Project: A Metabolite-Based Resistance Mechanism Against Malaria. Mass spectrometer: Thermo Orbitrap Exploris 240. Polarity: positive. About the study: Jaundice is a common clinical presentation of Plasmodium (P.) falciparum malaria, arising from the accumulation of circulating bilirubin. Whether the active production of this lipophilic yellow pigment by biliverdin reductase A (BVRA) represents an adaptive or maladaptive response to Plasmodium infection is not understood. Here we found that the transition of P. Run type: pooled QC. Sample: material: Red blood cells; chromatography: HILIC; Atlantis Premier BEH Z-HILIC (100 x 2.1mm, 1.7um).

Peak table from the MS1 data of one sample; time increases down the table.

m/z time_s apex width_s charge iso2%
760.1990 974 1.9e5 4 - -
839.8333 974 1.9e5 12 - -
795.8410 974 1.7e5 9 - -
886.5823 974 1.6e5 14 1 -
799.9960 975 6.5e5 5 - -
890.3518 975 5.2e5 10 - -
796.4204 975 5.2e5 5 - -
844.4399 975 5.0e5 6 - -
794.7369 975 5.0e5 4 - -
843.3298 975 4.5e5 5 - -
839.7763 975 4.5e5 8 - -
838.1628 975 4.3e5 9 2 -
757.6513 975 4.2e5 8 - -
723.2869 975 3.8e5 8 - -
799.8386 975 3.2e5 17 - -
858.3381 975 2.8e5 14 - -
759.9970 975 2.6e5 19 - -
795.2610 975 2.4e5 11 - -
838.5535 975 2.4e5 16 - -
88.5562 975 2.2e5 42 - -
794.4200 975 2.2e5 7 - -
795.3685 975 2.1e5 11 - -
813.3201 975 2.1e5 8 - -
755.1993 975 1.8e5 13 - -
884.8180 975 1.8e5 12 - -
896.8805 975 1.7e5 8 - -
795.6832 975 1.6e5 7 - -
772.6554 975 1.3e5 6 - -
849.3322 975 1.3e5 6 - -
796.1582 976 5.9e5 16 - -
893.0566 976 5.5e5 4 - -
759.3009 976 4.7e5 6 - -
887.7020 976 4.6e5 7 - -
759.2512 976 4.6e5 6 - -
842.1091 976 4.4e5 10 3 -
891.2940 976 4.0e5 12 - -
887.9975 976 3.8e5 8 - -
93.4759 976 3.5e5 64 - -
894.2899 976 3.3e5 28 - -
846.6630 976 3.0e5 23 - -
798.9458 976 2.9e5 8 - -
93.4698 976 2.8e5 64 - -
813.0562 976 2.8e5 8 - -
779.7910 976 2.8e5 19 - -
93.4883 976 2.7e5 66 - -
88.5621 976 2.3e5 47 - -
88.5738 976 2.1e5 44 - -
885.6329 976 2.1e5 6 - -
797.6322 976 2.1e5 17 - -
795.6305 976 2.0e5 8 - -
889.4111 976 1.9e5 9 - -
88.5796 976 1.8e5 63 - -
756.4997 976 1.7e5 17 - -
888.4070 976 1.5e5 9 - -
889.7635 977 6.4e5 8 - -
721.3353 977 5.8e5 14 - -
889.7040 977 5.4e5 4 - -
796.7375 977 5.0e5 31 - -
794.8405 977 4.3e5 6 - -
892.9384 977 3.9e5 39 - -
839.5539 977 3.8e5 14 - -
797.8949 977 3.6e5 7 - -
837.9410 977 3.5e5 6 - -
891.4688 977 3.4e5 13 - -
794.9453 977 2.8e5 21 - -
839.9436 977 2.7e5 13 - -
894.4658 977 2.4e5 25 - -
796.5778 977 2.3e5 8 - -
793.3669 977 2.3e5 6 - -
805.7934 977 2.3e5 8 - -
88.5679 977 2.2e5 53 - -
93.4636 977 1.9e5 62 - -
723.0965 977 1.9e5 8 - -
800.5241 977 1.8e5 15 - -
801.1546 977 1.7e5 11 - -
894.5834 977 1.6e5 5 - -
779.6999 978 3.5e5 12 - -
892.8797 978 3.4e5 20 - -
794.0503 978 3.0e5 11 1 -
721.0484 978 2.7e5 9 - -
793.1561 978 2.7e5 6 - -
813.1097 978 2.4e5 9 - -
836.4419 978 2.1e5 9 2 -
779.3354 978 2.0e5 29 - -
795.1037 978 1.7e5 11 - -
845.9394 978 1.6e5 13 - -
805.5291 979 2.9e5 37 - -
802.1013 979 2.6e5 14 - -
893.9353 980 4.5e5 5 - -
893.8182 980 3.8e5 16 - -
839.2776 980 2.7e5 11 - -
762.2488 980 1.8e5 8 - -
846.9955 981 3.0e5 9 - -
845.8843 981 1.8e5 5 - -
887.8202 981 1.4e5 7 - -
839.3880 982 2.3e5 21 - -
849.7700 982 1.2e5 6 - -
844.8301 982 3.0e5 16 - -
889.1152 982 2.4e5 11 - -
802.1557 982 2.3e5 4 - -
839.9984 982 2.0e5 13 - -
793.8919 982 1.8e5 12 - -
889.1747 982 1.7e5 10 - -
802.5763 982 1.5e5 5 - -
896.7025 982 1.5e5 7 - -
131.1176 982 1.2e5 14 - -
759.7504 982 1.2e5 14 - -
182.9848 982 8.3e4 8 - -
758.2499 983 3.9e5 7 - -
896.5838 983 3.3e5 6 - -
756.5501 983 3.0e5 20 - -
794.1027 983 2.1e5 6 - -
795.7895 983 1.7e5 6 - -
858.5602 983 1.4e5 9 - -
838.4407 983 1.4e5 11 - -
98.9744 983 1.3e5 16 - -
894.2307 984 3.6e5 28 - -
889.0571 984 1.6e5 11 - -
843.0534 984 1.0e5 6 - -
846.7740 985 4.1e5 24 - -
805.7396 985 2.6e5 25 - -
896.8194 985 2.0e5 20 - -
762.1466 985 1.8e5 11 - -
758.0510 985 1.6e5 6 - -
892.7605 985 1.2e5 5 - -
839.4419 986 2.4e5 15 - -
890.1752 986 2.3e5 14 - -
795.5780 986 2.1e5 14 - -
115.1227 986 1.3e5 8 - -
798.8924 987 2.5e5 15 - -
799.7864 987 2.1e5 27 - -
795.4725 988 2.1e5 20 - -
842.0544 989 5.8e5 12 3 -
838.9421 989 4.5e5 8 - -
797.9470 989 3.7e5 11 - -
850.4476 989 3.0e5 9 - -
802.5252 989 2.8e5 7 - -
756.5003 989 2.7e5 10 - -
799.7358 989 2.2e5 14 - -
888.5280 989 1.9e5 18 - -
723.4782 989 1.8e5 9 - -
800.4716 989 1.4e5 4 - -
840.3330 990 6.0e5 13 - -
842.2211 990 5.6e5 10 - -
843.3873 990 4.3e5 9 - -
893.9362 990 3.6e5 9 - -
850.6146 990 2.8e5 6 - -
888.7637 990 2.7e5 10 - -
759.7012 990 2.5e5 23 2 -
723.3828 990 2.4e5 9 - -
813.1618 990 2.4e5 7 - -
779.7905 990 2.3e5 5 - -
846.6071 990 2.1e5 18 2 -
801.4716 990 2.0e5 5 - -
839.3884 990 1.7e5 5 - -
98.9810 990 1.4e5 15 - -
60.0442 990 1.2e5 19 - -
721.1442 991 5.8e5 10 - -
838.7764 991 5.1e5 12 - -
889.9398 991 4.8e5 12 - -
889.9978 991 4.0e5 5 - -
844.4406 991 3.9e5 17 - -
799.5798 991 3.9e5 11 - -
797.6843 991 3.8e5 5 1 -
839.1638 991 3.3e5 6 - -
794.6302 991 3.2e5 31 - -
813.3207 991 3.0e5 6 - -
805.4749 991 3.0e5 11 - -
797.7370 991 2.9e5 8 - -
858.3929 991 2.8e5 13 - -
723.4310 991 2.5e5 8 - -
847.1626 991 2.5e5 13 - -
858.4487 991 2.4e5 19 - -
885.7978 991 2.3e5 7 - -
857.1677 991 2.2e5 18 - -
894.3482 991 2.1e5 20 - -
888.4697 991 1.9e5 14 - -
794.2616 991 1.9e5 12 - -
896.2878 991 1.9e5 19 - -
847.9946 991 1.8e5 9 - -
837.0529 991 1.7e5 14 - -
836.9971 991 1.6e5 12 - -
305.3027 991 1.4e5 21 - -
760.3478 991 1.4e5 7 - -
891.2354 992 5.8e5 14 - -
840.7216 992 4.0e5 5 - -
839.8313 992 2.6e5 5 - -
795.1035 992 2.5e5 10 - -
887.1137 992 2.2e5 15 - -
794.5778 992 2.1e5 17 - -
847.8297 992 1.9e5 8 3 -
888.8218 992 1.9e5 18 - -
889.3495 992 1.5e5 12 - -
754.9997 992 1.5e5 7 - -
847.4379 992 1.4e5 13 - -
803.9976 992 1.2e5 10 - -
896.7596 993 3.3e5 12 - -
799.9438 993 2.8e5 18 - -
845.7170 993 1.8e5 17 - -
793.2607 993 1.5e5 7 - -
795.3665 993 1.3e5 5 - -
841.9441 993 4.9e5 6 - -
794.8939 993 4.1e5 17 - -
797.7900 993 3.8e5 13 - -
888.2335 993 3.4e5 13 - -
839.6101 993 2.9e5 28 - -
858.1158 993 2.2e5 8 - -
723.2871 993 2.1e5 8 - -
889.1752 993 1.8e5 6 - -
805.8980 993 1.7e5 8 - -
849.6611 993 1.5e5 8 - -
840.3882 994 6.2e5 17 - -
798.0000 994 5.0e5 5 - -
840.6103 994 4.8e5 6 - -
721.4301 994 4.7e5 9 - -
844.3841 994 4.6e5 15 - -
800.1026 994 4.1e5 8 - -
894.0521 994 3.6e5 4 - -
794.1563 994 3.2e5 9 - -
840.8306 994 3.0e5 6 - -
887.1730 994 2.9e5 18 - -
794.9988 994 2.5e5 13 - -
837.4420 994 2.3e5 32 - -
889.2919 994 2.3e5 8 - -
813.1100 994 2.1e5 12 - -
804.5788 994 1.9e5 6 - -
836.3293 994 1.9e5 6 - -
723.1930 994 1.8e5 11 - -
843.2187 994 1.8e5 5 - -
885.4653 994 1.8e5 18 - -
759.5519 995 6.2e5 5 - -
894.1716 995 4.7e5 5 - -
797.6320 995 4.4e5 6 - -
837.9974 995 4.0e5 20 3 -
805.5821 995 3.7e5 6 - -
797.8421 995 3.6e5 17 - -
813.0574 995 3.6e5 6 - -
802.0502 995 3.1e5 8 - -
805.6350 995 2.7e5 20 - -
888.4100 995 2.5e5 12 - -
721.5260 995 2.5e5 16 - -
756.4005 995 2.4e5 12 - -
896.4060 995 2.3e5 14 - -
887.2320 995 2.0e5 13 - -
802.4177 995 2.0e5 7 - -
857.6698 995 2.0e5 18 - -
805.1520 995 1.9e5 7 - -
804.4166 995 1.6e5 8 - -
756.3488 995 1.5e5 7 - -
889.8804 996 5.1e5 14 - -
842.1100 996 4.8e5 10 - -
838.2738 996 4.3e5 8 - -
839.2200 996 2.9e5 46 - -
795.4198 996 2.1e5 6 - -
802.1540 996 1.6e5 6 - -
895.5262 996 1.3e5 6 - -
896.7008 997 2.8e5 6 - -
115.1227 997 1.2e5 7 - -
795.3147 998 2.2e5 8 - -
803.3637 998 2.0e5 19 - -
889.4684 998 1.8e5 9 - -
888.1735 999 4.7e5 6 - -
758.3001 999 4.4e5 25 - -
858.3377 999 3.5e5 21 - -
798.5263 999 3.5e5 17 - -
891.3535 999 3.2e5 9 - -
795.8433 999 2.5e5 6 - -
892.5863 999 1.4e5 13 - -
798.4733 1000 6.2e5 18 - -
799.5262 1000 5.8e5 7 1 -
891.8222 1000 5.7e5 10 - -
758.5506 1000 5.4e5 9 1 -
844.8847 1000 4.6e5 6 3 -
893.4090 1000 4.6e5 14 - -
891.7632 1000 4.5e5 14 - -
799.6313 1000 4.5e5 18 - -
797.5790 1000 3.9e5 7 - -
847.3824 1000 3.6e5 11 - -
758.1505 1000 3.6e5 7 2 -
798.6313 1000 3.2e5 29 - -
844.7751 1000 2.8e5 18 2 -
889.5266 1000 2.8e5 18 - -
894.7613 1000 2.8e5 13 - -
840.7206 1000 2.7e5 8 - -
894.5843 1000 2.4e5 5 - -
801.1541 1000 2.3e5 6 - -
795.9990 1000 2.2e5 27 - -
847.7179 1000 1.6e5 4 - -
892.3514 1001 5.3e5 6 - -
843.9983 1001 5.2e5 6 - -
844.9973 1001 5.1e5 6 - -
893.4681 1001 4.8e5 13 - -
846.2171 1001 2.9e5 18 - -
893.8775 1001 2.9e5 16 - -
800.4720 1001 2.9e5 22 - -
845.1628 1001 2.8e5 18 - -
801.4697 1001 2.5e5 4 - -
846.3862 1001 2.4e5 16 - -
798.7901 1001 2.2e5 32 - -
890.1760 1001 1.9e5 8 - -
895.8776 1001 1.8e5 10 - -
847.4951 1001 1.5e5 5 - -
843.9422 1002 5.4e5 6 - -
798.5789 1002 4.8e5 13 - -
800.7337 1002 4.8e5 8 - -
758.3506 1002 4.3e5 17 - -
840.1651 1002 4.2e5 6 - -
799.7352 1002 4.1e5 7 - -
800.6825 1002 3.9e5 15 1 -
758.1999 1002 3.9e5 8 - -
850.2196 1002 3.6e5 6 - -
799.6836 1002 3.3e5 16 - -
891.4692 1002 3.2e5 3 - -
805.6870 1002 3.2e5 18 - -
892.4691 1002 3.1e5 7 - -
840.1099 1002 3.1e5 18 - -
887.9374 1002 3.1e5 9 - -
337.9690 1002 3.0e5 9 - -
759.6509 1002 3.0e5 10 - -
848.8856 1002 2.9e5 7 - -
850.0520 1002 2.8e5 7 2 -
858.5047 1002 2.8e5 7 - -
802.9427 1002 2.7e5 9 - -
886.4687 1002 2.5e5 15 - -
796.6836 1002 2.3e5 21 - -
804.1557 1002 2.0e5 6 - -
779.8822 1002 1.8e5 13 - -
894.9973 1002 1.7e5 9 - -
423.9544 1002 1.7e5 6 - -
291.9762 1002 1.5e5 10 - -
893.2919 1003 6.1e5 22 - -
155.0299 1003 5.5e5 10 - -
128.0191 1003 5.4e5 11 - -
892.4107 1003 5.2e5 7 - -
800.6288 1003 5.0e5 7 - -
758.6004 1003 4.9e5 8 - -
223.9887 1003 4.9e5 9 - -
894.8189 1003 4.9e5 6 - -
758.4999 1003 4.5e5 14 - -
846.1057 1003 4.3e5 10 - -
758.2491 1003 4.2e5 11 - -
805.7912 1003 4.1e5 14 - -
844.0537 1003 3.9e5 21 - -
844.7208 1003 3.8e5 12 - -
837.2158 1003 3.3e5 6 - -
894.6427 1003 3.2e5 13 - -
801.9456 1003 3.2e5 6 - -
847.4395 1003 3.0e5 12 - -
805.7373 1003 2.9e5 8 - -
800.7874 1003 2.8e5 8 1 -
847.2187 1003 2.8e5 12 - -
887.6439 1003 2.4e5 9 - -
804.1037 1003 2.3e5 6 - -
803.5750 1003 2.3e5 9 - -
895.9357 1003 2.3e5 10 - -
893.7040 1003 2.1e5 11 - -
888.5249 1003 1.9e5 9 - -
146.0296 1003 1.6e5 6 - -
309.9741 1003 1.6e5 5 - -
849.3279 1003 1.5e5 7 - -
241.9994 1004 3.6e5 10 - -
192.0615 1004 2.6e5 9 - -
801.8921 1004 2.4e5 8 - -
851.4396 1004 1.7e5 8 - -
845.3282 1005 2.3e5 15 2 -
802.1559 1005 2.3e5 13 - -
857.2686 1005 2.1e5 9 - -
895.9936 1005 1.8e5 7 - -
892.2926 1006 6.0e5 17 - -
893.3502 1006 5.8e5 15 - -
843.8872 1006 4.9e5 11 - -
842.9443 1006 4.4e5 5 - -
839.8877 1006 2.8e5 13 - -
896.0546 1006 2.7e5 9 - -
849.2728 1006 2.3e5 13 - -
94.0449 1006 2.3e5 8 - -
895.5836 1006 2.2e5 12 - -
801.7325 1006 1.6e5 8 - -
799.4735 1006 6.1e5 23 - -
844.9416 1006 5.3e5 13 - -
844.8857 1006 5.3e5 16 - -
758.4500 1006 4.9e5 19 - -
845.0517 1006 4.1e5 10 - -
898.7608 1006 3.9e5 7 - -
894.5266 1006 3.8e5 6 - -
893.5856 1006 3.2e5 18 - -
839.8305 1006 3.2e5 16 - -
892.5280 1006 3.1e5 17 - -
845.1088 1006 2.9e5 14 - -
894.7018 1006 2.7e5 10 - -
722.2859 1006 2.4e5 9 - -
847.9407 1006 2.3e5 19 - -
803.1036 1006 2.1e5 8 - -
803.8400 1006 2.0e5 6 - -
891.5273 1006 2.0e5 22 - -
838.4977 1006 1.5e5 9 - -
893.7610 1007 2.5e5 15 - -
897.9944 1007 2.0e5 10 - -
721.1922 1008 6.3e5 5 - -
838.1082 1008 4.7e5 6 - -
